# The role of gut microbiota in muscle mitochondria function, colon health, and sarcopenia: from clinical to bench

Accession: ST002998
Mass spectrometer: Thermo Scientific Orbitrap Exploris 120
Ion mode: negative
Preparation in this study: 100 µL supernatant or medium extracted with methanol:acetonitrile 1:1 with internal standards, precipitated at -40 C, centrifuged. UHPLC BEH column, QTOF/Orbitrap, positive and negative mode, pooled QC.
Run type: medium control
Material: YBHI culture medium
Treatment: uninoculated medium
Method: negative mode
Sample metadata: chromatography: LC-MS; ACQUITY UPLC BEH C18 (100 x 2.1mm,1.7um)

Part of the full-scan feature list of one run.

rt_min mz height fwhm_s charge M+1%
4.50 412.1 6.0e5 3 - -
4.50 331.2 5.3e5 3 - -
4.50 333.5 4.6e5 3 - -
4.50 679.3 4.3e5 3 - -
4.50 403.1 3.7e5 4 - -
4.50 476.6 2.4e5 3 - -
4.50 520.7 2.4e5 6 - -
4.51 336.6 2.7e6 3 - -
4.51 771.2 1.5e6 3 1 30
4.51 467.2 6.5e5 3 - -
4.51 350.1 4.3e5 3 - -
4.51 618.2 4.1e5 3 1 25
4.51 558.2 3.2e5 3 1 31
4.51 467.7 2.8e5 3 - -
4.51 726.4 2.8e5 3 - -
4.51 726.9 2.7e5 3 - -
4.51 590.7 2.7e5 3 - -
4.51 515.2 2.5e5 5 - -
4.51 584.2 1.9e5 3 - -
4.51 364.2 1.8e5 4 - -
4.52 549.2 1.0e6 3 - -
4.52 845.3 5.6e5 3 - -
4.52 510.7 4.8e5 3 1 12
4.52 563.1 4.4e5 3 - -
4.52 616.3 4.3e5 3 - -
4.52 518.7 3.9e5 3 - -
4.52 315.0 2.8e5 3 - -
4.52 418.1 2.8e5 3 - -
4.52 394.2 2.4e5 3 - -
4.52 519.2 2.1e5 4 - -
4.52 731.3 2.0e5 3 - -
4.52 462.7 1.8e5 4 - -
4.53 422.1 1.4e6 5 - -
4.53 422.6 6.2e5 3 - -
4.53 406.1 5.8e5 3 - -
4.53 367.1 4.1e5 3 - -
4.53 735.2 3.4e5 4 1 28
4.53 813.3 2.7e5 3 1 72
4.53 708.2 1.9e5 3 - -
4.53 766.8 1.4e5 6 - -
4.54 543.7 1.8e6 3 1 20
4.54 362.1 1.6e6 3 1 13
4.54 544.2 9.9e5 3 1 12
4.54 649.8 8.7e5 3 1 66
4.54 521.7 7.2e5 3 1 22
4.54 242.2 6.1e5 5 - -
4.54 561.2 5.3e5 3 - -
4.54 650.3 4.9e5 3 1 52
4.54 493.2 4.4e5 3 - -
4.54 468.2 4.3e5 3 - -
4.54 432.7 3.9e5 3 - -
4.54 522.2 3.3e5 3 - -
4.54 383.7 2.3e5 3 - -
4.54 468.7 2.1e5 2 - -
4.54 493.7 2.0e5 3 - -
4.54 642.1 1.6e5 4 - -
4.54 333.0 1.5e5 4 - -
4.54 554.7 1.4e5 3 - -
4.55 486.2 2.7e6 3 - -
4.55 540.2 1.5e6 3 1 23
4.55 433.1 1.3e6 3 1 17
4.55 486.7 1.2e6 3 - -
4.55 404.1 9.9e5 3 - -
4.55 491.2 8.4e5 3 1 20
4.55 620.2 7.0e5 3 - -
4.55 309.6 5.2e5 3 - -
4.55 449.6 4.8e5 3 - -
4.55 973.3 3.5e5 3 1 47
4.55 520.2 2.9e5 4 - -
4.55 729.3 2.5e5 3 1 27
4.55 572.2 2.1e5 3 1 35
4.55 667.1 1.9e5 3 - -
4.55 678.3 1.7e5 3 - -
4.55 347.1 1.5e5 4 - -
4.57 478.7 1.1e6 3 1 15
4.57 589.7 7.5e5 5 - -
4.57 523.7 6.6e5 4 - -
4.57 529.7 6.4e5 3 1 25
4.57 542.7 5.1e5 7 - -
4.57 479.2 4.2e5 3 - -
4.57 693.3 3.5e5 3 - -
4.57 530.2 3.4e5 3 - -
4.57 474.7 3.0e5 3 1 49
4.57 390.1 3.0e5 4 - -
4.57 516.6 3.0e5 3 - -
4.57 432.2 2.9e5 4 - -
4.57 728.8 2.6e5 3 - -
4.57 644.8 2.5e5 3 - -
4.57 689.2 2.2e5 4 - -
4.57 693.8 2.1e5 3 - -
4.57 524.2 1.9e5 2 - -
4.57 447.1 1.9e5 4 - -
4.58 550.2 2.8e6 3 1 19
4.58 428.0 1.2e6 3 1 13
4.58 751.3 7.3e5 3 1 44
4.58 709.2 7.0e5 3 1 28
4.58 751.8 6.1e5 3 1 17
4.58 354.1 4.9e5 3 - -
4.58 348.1 3.4e5 3 - -
4.58 459.2 2.3e5 3 - -
4.58 774.8 2.3e5 3 - -
4.58 641.6 2.2e5 3 - -
4.58 599.2 2.1e5 5 - -
4.58 478.1 2.0e5 4 - -
4.58 386.6 1.8e5 3 - -
4.58 607.3 1.6e5 5 - -
4.58 459.7 1.5e5 2 - -
4.59 487.2 1.6e6 3 1 16
4.59 423.7 1.5e6 3 - -
4.59 589.2 1.2e6 3 1 29
4.59 847.3 9.7e5 3 1 36
4.59 487.7 7.6e5 3 - -
4.59 417.2 7.6e5 3 - -
4.59 835.3 3.0e5 3 - -
4.59 417.7 2.9e5 3 - -
4.59 825.8 2.9e5 2 - -
4.59 400.2 2.8e5 3 - -
4.59 634.2 2.2e5 3 - -
4.59 610.6 1.9e5 5 - -
4.59 633.3 1.8e5 3 - -
4.59 977.4 1.7e5 3 - -
4.60 443.6 2.8e6 3 1 14
4.60 444.1 1.2e6 3 - -
4.60 538.7 8.9e5 3 1 17
4.60 371.1 6.6e5 4 1 11
4.60 888.3 5.1e5 3 - -
4.60 539.2 3.4e5 3 - -
4.60 648.2 3.3e5 3 - -
4.60 575.2 3.1e5 3 1 58
4.60 401.1 3.0e5 3 - -
4.60 477.1 2.6e5 3 - -
4.60 803.8 2.4e5 3 1 45
4.60 467.0 1.8e5 4 - -
4.60 610.1 1.8e5 4 - -
4.60 449.2 1.7e5 3 - -
4.60 516.1 1.7e5 4 - -
4.60 975.4 1.5e5 4 - -
4.61 503.2 3.2e6 3 - -
4.61 601.1 1.7e6 3 1 24
4.61 743.3 1.6e6 3 - -
4.61 383.1 5.6e5 3 1 16
4.61 421.1 4.3e5 4 - -
4.61 443.1 3.8e5 3 - -
4.61 341.1 3.6e5 3 - -
4.61 564.2 3.4e5 3 - -
4.61 631.2 2.8e5 3 1 37
4.61 543.2 2.6e5 7 - -
4.61 371.6 2.2e5 5 - -
4.61 606.7 2.1e5 5 1 31
4.61 652.7 2.0e5 5 - -
4.61 547.7 1.9e5 4 - -
4.61 841.3 1.9e5 3 1 43
4.61 322.6 1.7e5 3 - -
4.61 684.8 1.7e5 5 - -
4.61 458.7 1.6e5 4 - -
4.61 630.6 1.6e5 4 - -
4.61 440.6 1.5e5 2 - -
4.61 707.2 1.5e5 3 - -
4.62 591.2 6.1e5 3 1 33
4.62 563.2 3.0e5 3 - -
4.62 624.7 2.8e5 3 - -
4.62 454.2 2.5e5 2 - -
4.62 591.7 2.4e5 5 - -
4.62 646.2 2.1e5 3 1 35
4.62 703.3 1.6e5 5 - -
4.62 745.3 1.5e5 5 - -
4.63 621.2 1.8e6 3 1 25
4.63 310.1 1.4e6 3 - -
4.63 760.3 1.3e6 4 1 30
4.63 264.1 6.2e5 4 - -
4.63 749.3 4.6e5 4 1 35
4.63 310.6 4.1e5 3 - -
4.63 458.2 3.5e5 5 - -
4.63 511.2 3.2e5 4 1 41
4.63 815.8 2.9e5 6 - -
4.63 379.6 2.5e5 3 - -
4.63 694.7 2.4e5 5 - -
4.63 335.2 2.2e5 5 - -
4.63 775.3 1.8e5 5 - -
4.63 511.7 1.6e5 3 - -
4.63 645.7 1.6e5 5 - -
4.64 690.7 8.4e5 3 1 19
4.64 498.2 5.6e5 3 1 21
4.64 629.7 4.7e5 3 - -
4.64 691.2 4.7e5 3 - -
4.64 1007.9 4.2e5 3 1 51
4.64 1008.4 3.8e5 3 1 33
4.64 652.2 3.5e5 6 - -
4.64 671.9 2.6e5 3 1 27
4.64 376.1 2.5e5 3 - -
4.64 734.7 2.5e5 5 - -
4.64 671.6 2.4e5 3 1 30
4.64 450.1 2.3e5 3 - -
4.64 498.7 2.3e5 3 - -
4.64 255.0 2.2e5 3 - -
4.64 1103.0 2.1e5 3 - -
4.64 672.3 2.1e5 3 - -
4.64 633.7 2.0e5 3 - -
4.64 959.9 1.7e5 3 - -
4.65 374.1 8.0e5 3 - -
4.65 519.2 7.4e5 3 - -
4.65 677.6 5.3e5 2 1 23
4.65 1016.9 5.1e5 2 1 75
4.65 805.8 4.7e5 3 1 41
4.65 1017.4 4.6e5 3 1 32
4.65 677.9 4.3e5 3 1 29
4.65 944.8 4.2e5 3 1 44
4.65 532.7 3.3e5 3 - -
4.65 806.3 3.2e5 3 - -
4.65 945.3 3.1e5 3 - -
4.65 374.6 3.0e5 3 - -
4.65 712.3 2.9e5 3 - -
4.65 497.2 2.7e5 2 - -
4.65 451.6 2.6e5 3 - -
4.65 630.0 2.4e5 5 - -
4.65 630.2 2.0e5 4 - -
4.65 295.0 2.0e5 15 - -
4.65 635.2 1.9e5 4 - -
4.65 678.3 1.9e5 3 - -
4.65 209.0 1.8e5 15 - -
4.65 712.8 1.6e5 3 - -
4.65 705.8 1.5e5 5 - -
4.65 625.8 1.5e5 7 - -
4.67 513.1 9.8e5 3 - -
4.67 814.8 8.0e5 3 - -
4.67 550.7 3.9e5 3 - -
4.67 733.3 3.0e5 3 1 37
4.67 468.1 2.9e5 3 - -
4.67 733.7 2.4e5 3 - -
4.67 256.1 1.7e5 3 - -
4.67 706.2 1.7e5 6 - -
4.67 767.3 1.7e5 3 - -
4.67 689.8 1.6e5 3 - -
4.67 695.7 1.5e5 3 - -
4.67 925.4 1.4e5 5 - -
4.68 569.7 1.8e6 2 1 17
4.68 704.2 1.3e6 4 - -
4.68 351.6 1.2e6 3 1 14
4.68 843.8 8.6e5 2 1 40
4.68 570.2 8.3e5 3 - -
4.68 844.3 6.5e5 3 - -
4.68 815.3 5.6e5 5 - -
4.68 698.6 4.0e5 3 - -
4.68 203.0 3.8e5 3 - -
4.68 698.3 3.5e5 3 1 49
4.68 1048.4 3.4e5 3 - -
4.68 489.6 3.2e5 2 - -
4.68 698.9 2.8e5 4 - -
4.68 1047.9 2.4e5 3 1 88
4.68 666.6 2.2e5 3 - -
4.68 666.2 2.0e5 3 - -
4.68 427.6 2.0e5 3 - -
4.68 701.3 1.8e5 4 - -
4.68 585.2 1.8e5 3 - -
4.68 1000.4 1.8e5 3 - -
4.68 712.9 1.6e5 3 - -
4.68 605.2 1.6e5 4 1 36
4.68 767.8 1.5e5 3 - -
4.68 887.3 1.5e5 4 - -
4.69 579.2 1.8e6 3 - -
4.69 1057.4 7.0e5 3 1 22
4.69 1056.9 6.4e5 3 1 57
4.69 704.9 5.5e5 3 - -
4.69 656.2 5.3e5 3 - -
4.69 656.5 4.4e5 3 - -
4.69 407.0 3.7e5 3 - -
4.69 985.3 3.6e5 4 1 31
4.69 614.2 3.4e5 3 - -
4.69 858.3 3.3e5 4 - -
4.69 846.3 2.5e5 3 - -
4.69 692.7 2.5e5 3 - -
4.69 469.2 2.2e5 3 - -
4.69 656.9 2.2e5 4 - -
4.69 665.2 1.9e5 3 - -
4.69 412.6 1.7e5 3 - -
4.69 999.9 1.6e5 6 - -
4.69 747.3 1.6e5 6 - -
4.69 627.7 1.4e5 2 - -
4.70 704.6 8.9e5 3 - -
4.70 352.1 7.0e5 5 - -
4.70 631.2 4.9e5 3 - -
4.70 161.0 4.8e5 8 - -
4.70 727.6 4.0e5 3 - -
4.70 984.8 4.0e5 3 1 50
4.70 823.8 3.7e5 3 - -
4.70 727.9 3.3e5 3 - -
4.70 692.2 3.2e5 3 - -
4.70 824.3 2.6e5 5 1 41
4.70 631.7 2.6e5 3 - -
4.70 725.6 2.0e5 3 - -
4.70 561.2 2.0e5 5 - -
4.70 754.6 1.9e5 5 - -
4.70 725.2 1.8e5 3 - -
4.70 755.2 1.6e5 3 - -
4.70 858.8 1.6e5 3 - -
4.71 854.8 9.7e5 3 1 39
4.71 855.3 8.1e5 3 1 17
4.71 731.2 7.4e5 3 - -
4.71 730.9 5.9e5 3 - -
4.71 965.9 3.8e5 3 - -
4.71 643.2 3.4e5 3 - -
4.71 515.3 3.4e5 3 - -
4.71 643.6 2.9e5 5 - -
4.71 1096.9 2.5e5 5 1 51
4.71 1097.4 2.3e5 4 - -
4.71 682.9 2.3e5 3 - -
4.71 758.3 2.1e5 3 1 41
4.71 728.3 1.9e5 4 - -
4.71 787.3 1.8e5 3 - -
4.71 686.3 1.5e5 3 - -
4.71 1029.9 1.4e5 2 - -
4.72 731.6 3.3e5 3 - -
4.72 683.2 2.7e5 3 - -
4.72 965.4 2.6e5 3 - -
4.72 659.7 2.0e5 4 - -
4.72 754.2 1.9e5 4 - -
4.72 758.6 1.7e5 5 - -
4.72 643.9 1.6e5 3 - -
4.72 1024.8 1.5e5 3 - -
4.72 812.3 1.5e5 2 - -
4.73 618.7 1.7e6 3 1 16
4.73 619.2 9.3e5 2 - -
4.73 894.8 3.0e5 3 1 39
4.73 895.3 2.2e5 3 1 25
4.73 654.2 2.2e5 3 - -
4.73 863.8 2.2e5 3 - -
4.73 596.2 1.7e5 6 - -
4.73 864.3 1.6e5 3 - -
4.74 291.1 2.2e5 11 - -
4.76 190.0 1.8e6 15 - -
4.76 405.1 2.4e5 4 - -
4.80 195.0 1.5e6 3 - -
4.80 114.1 4.6e5 45 - -
4.80 217.1 3.1e5 4 1 11
4.80 497.3 2.4e5 3 - -
4.80 402.2 2.1e5 4 - -
4.80 613.3 1.5e5 4 - -
4.81 521.3 3.0e6 6 1 21
4.81 347.2 1.7e6 5 1 12
4.81 695.4 1.5e6 5 1 31
4.81 156.1 1.2e6 5 1 8
4.81 554.3 4.7e5 3 1 23
4.81 369.2 4.5e5 4 1 18
4.81 967.5 4.4e5 5 1 42
4.81 869.6 2.9e5 3 1 37
4.81 793.4 2.1e5 6 1 29
4.81 581.3 1.7e5 5 - -
4.81 317.1 1.5e5 8 - -
4.81 717.4 1.5e5 6 1 34
4.81 1141.6 1.4e5 5 1 46
4.82 530.3 5.4e5 3 - -
4.82 255.2 4.1e5 10 1 18
4.83 145.1 2.6e6 2 - -
4.85 469.2 5.2e5 6 1 26
4.85 815.4 1.7e5 7 1 46
4.87 619.3 2.5e6 7 1 24
4.87 195.0 1.8e6 4 1 8
4.87 445.2 1.1e6 8 1 15
4.87 133.0 1.1e6 16 - -
4.87 271.1 6.9e5 9 - -
4.87 177.0 6.7e5 21 - -
4.87 369.2 5.9e5 4 - -
4.87 176.1 5.1e5 14 - -
4.87 217.1 3.7e5 5 - -
4.87 117.0 3.4e5 9 - -
4.87 203.1 3.2e5 7 - -
4.87 341.2 2.9e5 5 - -
4.87 167.0 2.7e5 35 - -
4.87 327.2 2.6e5 6 1 21
4.87 104.0 2.4e5 7 - -
4.87 717.3 2.4e5 10 1 29
4.87 641.3 2.2e5 8 1 25
4.87 292.1 2.0e5 9 - -
4.87 667.4 2.0e5 3 - -
4.87 165.1 1.9e5 13 - -
4.87 891.4 1.8e5 7 - -
4.88 319.1 1.8e6 5 1 14
4.88 179.1 9.0e5 12 - -
4.88 154.1 9.0e5 9 - -
4.88 543.2 8.0e5 6 1 15
4.88 132.0 7.8e5 39 - -
4.88 161.0 6.0e5 11 - -
4.88 227.1 5.6e5 5 1 9
4.88 325.2 2.9e5 5 1 29
4.88 313.1 2.9e5 5 - -
4.88 483.3 2.0e5 3 - -
4.89 293.1 5.2e5 4 - -
4.89 565.2 3.6e5 4 1 17
4.89 487.2 3.5e5 5 1 21
4.89 118.1 3.4e5 13 - -
4.89 309.2 3.2e5 5 - -
4.89 283.3 2.4e5 2 - -
4.89 739.3 1.6e5 5 1 34
4.90 164.1 1.2e6 56 - -
4.90 239.0 9.8e5 10 1 4
4.90 265.1 3.3e5 10 - -
4.90 641.1 1.8e5 7 - -
4.90 209.0 1.6e5 16 - -
4.90 405.1 1.6e5 7 - -
4.90 280.1 1.6e5 12 - -
